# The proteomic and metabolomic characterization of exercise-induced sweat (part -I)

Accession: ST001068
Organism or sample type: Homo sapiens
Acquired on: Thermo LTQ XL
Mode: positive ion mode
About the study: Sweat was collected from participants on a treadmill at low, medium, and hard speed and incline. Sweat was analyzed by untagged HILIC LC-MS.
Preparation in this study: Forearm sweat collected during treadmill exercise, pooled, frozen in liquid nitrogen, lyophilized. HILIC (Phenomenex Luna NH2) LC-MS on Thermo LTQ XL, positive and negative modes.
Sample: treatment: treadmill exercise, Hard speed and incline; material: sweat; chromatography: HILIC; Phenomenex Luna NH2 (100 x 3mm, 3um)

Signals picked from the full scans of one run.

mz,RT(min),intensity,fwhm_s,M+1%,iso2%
72.081,6.89,1.4e5,4,-,-
186.870,6.93,2.1e5,2,-,-
186.881,6.97,1.4e5,2,-,-
260.071,6.99,1.5e5,2,-,-
86.096,6.99,1.3e5,3,-,-
75.100,7.00,1.8e5,26,-,-
195.122,7.01,2.2e5,11,-,-
87.091,7.01,2.6e5,7,-,-
139.119,7.09,1.5e5,6,-,-
72.081,7.11,1.5e5,4,-,-
186.880,7.12,1.6e5,2,-,-
87.091,7.17,2.2e5,6,-,-
124.086,7.17,1.4e5,2,-,-
186.863,7.18,1.5e5,1,-,-
90.091,7.18,1.4e5,2,-,-
139.118,7.18,1.3e5,1,-,-
359.238,7.21,2.1e5,2,-,-
175.119,7.21,5.1e6,3,6,-
369.247,7.21,1.7e5,1,-,-
185.127,7.22,8.2e6,3,-,-
249.045,7.22,1.4e6,3,-,-
207.109,7.22,1.9e5,3,-,-
184.122,7.22,2.9e5,2,-,-
186.874,7.23,1.7e5,1,-,-
87.091,7.24,1.7e5,9,-,-
72.080,7.27,1.6e5,3,-,-
75.100,7.31,1.8e5,18,-,-
186.869,7.35,1.6e5,2,-,-
185.127,7.35,4.1e5,5,-,-
137.103,7.36,7.1e5,2,-,-
155.127,7.36,7.6e6,2,-,-
147.113,7.36,4.5e6,2,6,-
154.124,7.36,2.1e5,3,-,-
130.086,7.37,5.2e5,2,-,-
139.118,7.38,1.5e5,3,-,-
79.989,7.39,8.0e5,60,-,-
90.092,7.39,1.7e5,11,-,-
74.060,7.40,2.3e5,5,-,-
86.096,7.41,1.6e5,4,-,-
75.100,7.42,1.7e5,4,-,-
